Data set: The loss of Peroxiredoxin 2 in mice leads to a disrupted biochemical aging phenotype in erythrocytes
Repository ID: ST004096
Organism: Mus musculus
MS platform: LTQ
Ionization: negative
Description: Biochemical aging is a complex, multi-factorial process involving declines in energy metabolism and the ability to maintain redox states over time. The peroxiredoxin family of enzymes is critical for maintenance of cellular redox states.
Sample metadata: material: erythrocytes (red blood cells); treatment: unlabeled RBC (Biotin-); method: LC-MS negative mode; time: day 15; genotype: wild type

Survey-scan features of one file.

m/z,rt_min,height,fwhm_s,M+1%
454.8,0.62,1.3e4,3,14
424.9,0.62,5.0e3,4,-
451.8,0.62,5.0e3,3,-
356.2,0.62,3.0e3,3,-
349.1,0.62,2.9e3,3,-
273.0,0.62,2.5e3,5,-
502.4,0.62,2.5e3,3,-
693.1,0.62,2.5e3,2,-
647.0,0.62,2.4e3,3,-
598.4,0.62,2.3e3,3,-
271.2,0.62,2.2e3,4,-
554.7,0.62,2.0e3,1,-
370.2,0.62,1.9e3,3,-
744.9,0.62,1.7e3,5,-
164.2,0.62,1.1e4,2,-
426.9,0.62,4.6e3,2,-
662.5,0.62,4.5e3,2,-
174.2,0.62,4.1e3,4,-
661.8,0.62,4.0e3,2,-
178.2,0.62,3.9e3,3,-
524.9,0.62,3.0e3,2,-
452.8,0.62,2.9e3,3,-
808.9,0.62,2.5e3,2,-
629.1,0.62,2.3e3,3,-
631.6,0.62,2.2e3,4,-
536.7,0.62,1.9e3,2,-
916.8,0.62,1.9e3,2,-
735.7,0.62,1.5e3,3,66
658.7,0.62,1.4e3,3,-
904.7,0.63,1.4e4,1,-
230.9,0.63,1.4e4,4,18
357.0,0.63,1.1e4,3,-
539.7,0.63,5.2e3,2,-
745.7,0.63,3.6e3,2,31
665.9,0.63,2.2e3,3,-
374.9,0.63,2.1e3,4,-
600.1,0.63,2.1e3,4,-
440.4,0.63,1.7e3,2,-
775.5,0.63,1.5e3,3,-
267.1,0.64,1.2e4,2,-
341.8,0.64,1.1e4,3,-
100.1,0.64,1.0e4,3,-
806.2,0.64,6.5e3,2,-
341.1,0.64,6.0e3,2,-
340.2,0.64,3.9e3,3,-
258.1,0.64,3.7e3,3,-
904.0,0.64,2.4e3,2,-
741.6,0.64,2.2e3,2,65
476.0,0.64,2.0e3,2,-
376.3,0.64,1.9e3,5,-
651.7,0.64,1.8e3,3,-
181.2,0.64,1.5e4,3,-
148.1,0.64,9.6e3,3,-
365.0,0.64,6.9e3,3,-
290.2,0.64,3.2e3,5,-
316.0,0.64,2.0e3,1,-
472.2,0.64,1.8e3,2,-
237.1,0.64,1.6e3,5,-
403.8,0.64,1.6e3,4,-
301.4,0.65,1.2e4,2,-
165.1,0.65,1.2e4,4,-
326.9,0.65,9.5e3,3,-
435.8,0.65,8.8e3,5,-
176.1,0.65,7.0e3,2,-
332.0,0.65,4.9e3,2,-
366.3,0.65,3.2e3,3,-
136.1,0.65,2.9e3,3,-
234.1,0.65,2.8e3,2,-
335.1,0.65,2.6e3,2,-
170.0,0.66,9.5e3,2,-
457.0,0.66,3.5e3,2,-
250.3,0.66,3.5e3,2,-
620.1,0.66,2.5e3,3,-
358.6,0.66,8.1e3,2,-
217.0,0.67,1.3e4,1,-
620.8,0.67,1.2e4,3,-
643.4,0.68,1.5e4,5,-
584.0,0.68,1.4e4,3,-
838.1,0.68,1.4e4,5,-
602.8,0.68,1.3e4,4,-
204.9,0.68,1.3e4,1,-
722.2,0.68,1.3e4,4,-
342.7,0.68,1.3e4,1,-
392.8,0.68,1.2e4,3,-
294.8,0.68,1.1e4,3,-
399.9,0.68,9.3e3,2,-
406.0,0.68,9.1e3,4,-
380.7,0.68,7.4e3,4,-
435.5,0.68,1.5e4,3,-
667.8,0.68,1.5e4,5,-
542.8,0.68,1.5e4,3,-
497.6,0.68,1.4e4,2,-
660.4,0.68,1.4e4,3,-
608.4,0.68,1.4e4,3,-
839.0,0.68,1.3e4,2,-
356.7,0.68,1.3e4,2,-
547.8,0.68,1.3e4,5,-
793.7,0.68,1.3e4,2,-
583.4,0.68,1.3e4,4,-
830.7,0.68,1.2e4,3,-
811.3,0.68,1.2e4,5,-
131.1,0.68,1.2e4,6,-
825.3,0.68,1.1e4,3,-
816.2,0.68,1.1e4,3,-
172.4,0.68,1.1e4,5,-
601.7,0.69,1.5e4,5,-
547.2,0.69,1.5e4,5,-
449.7,0.69,1.5e4,2,-
384.8,0.69,1.5e4,5,-
637.6,0.69,1.5e4,4,-
667.3,0.69,1.5e4,5,-
703.7,0.69,1.4e4,6,-
511.4,0.69,1.4e4,3,-
430.7,0.69,1.4e4,5,-
861.8,0.69,1.3e4,4,-
723.1,0.69,1.3e4,4,-
893.2,0.69,1.3e4,3,-
686.4,0.69,1.2e4,5,-
398.0,0.69,1.2e4,5,-
641.4,0.69,1.2e4,3,-
769.1,0.69,1.0e4,5,-
104.2,0.69,1.0e4,5,-
956.3,0.69,9.6e3,3,-
330.7,0.69,9.3e3,3,-
175.0,0.69,8.8e3,2,-
644.8,0.69,8.6e3,4,-
108.1,0.69,8.2e3,12,-
847.8,0.69,6.7e3,4,-
593.7,0.70,1.5e4,4,-
821.3,0.70,1.5e4,2,-
848.5,0.70,1.5e4,3,-
628.6,0.70,1.4e4,5,-
675.0,0.70,1.4e4,5,-
871.0,0.70,1.4e4,6,-
664.9,0.70,1.4e4,4,-
781.2,0.70,1.4e4,2,-
725.3,0.70,1.4e4,3,-
756.5,0.70,1.4e4,3,-
413.9,0.70,1.4e4,3,-
834.5,0.70,1.3e4,5,67
545.6,0.70,1.3e4,4,-
772.4,0.70,1.3e4,3,-
906.1,0.70,1.3e4,3,79
365.9,0.70,1.2e4,2,-
856.7,0.70,1.2e4,5,-
432.1,0.70,1.2e4,3,-
798.9,0.70,1.2e4,4,-
790.6,0.70,1.2e4,5,-
159.1,0.70,1.1e4,7,-
757.6,0.70,1.1e4,5,-
651.0,0.70,1.0e4,3,-
658.7,0.70,9.2e3,4,-
808.2,0.70,8.5e3,4,-
116.1,0.70,7.8e3,4,-
773.8,0.71,1.5e4,4,-
599.8,0.71,1.5e4,4,-
582.4,0.71,1.5e4,4,-
586.5,0.71,1.5e4,5,-
384.6,0.71,1.5e4,3,-
865.8,0.71,1.4e4,3,-
899.6,0.71,1.4e4,5,-
770.3,0.71,1.4e4,3,-
828.4,0.71,1.3e4,3,-
744.8,0.71,1.3e4,3,-
871.9,0.71,1.2e4,3,-
779.4,0.71,1.2e4,3,-
516.2,0.71,1.2e4,4,-
668.3,0.71,1.2e4,5,-
748.6,0.71,1.2e4,4,-
832.6,0.71,1.1e4,2,-
826.3,0.71,1.1e4,2,-
913.8,0.71,1.1e4,3,-
792.3,0.71,1.0e4,3,-
799.3,0.71,1.0e4,5,-
802.0,0.71,9.8e3,4,-
208.1,0.71,9.0e3,5,-
840.8,0.71,8.7e3,4,-
289.9,0.71,8.5e3,3,-
804.2,0.71,8.4e3,5,-
937.7,0.71,8.0e3,4,-
664.1,0.71,1.6e4,3,-
704.8,0.71,1.5e4,5,-
633.6,0.71,1.5e4,3,-
254.1,0.71,1.5e4,4,-
836.1,0.71,1.5e4,3,-
656.9,0.71,1.5e4,3,-
275.1,0.71,1.4e4,4,-
680.5,0.71,1.4e4,3,-
781.8,0.71,1.4e4,4,-
884.8,0.71,1.3e4,3,-
755.7,0.71,1.3e4,5,-
670.5,0.71,1.3e4,5,-
863.7,0.71,1.1e4,2,-
309.0,0.71,1.0e4,3,-
858.2,0.71,1.0e4,3,-
331.9,0.71,1.0e4,3,-
618.8,0.71,9.7e3,3,-
732.6,0.71,7.9e3,3,-
178.2,0.71,7.6e3,3,-
961.1,0.71,7.2e3,3,-
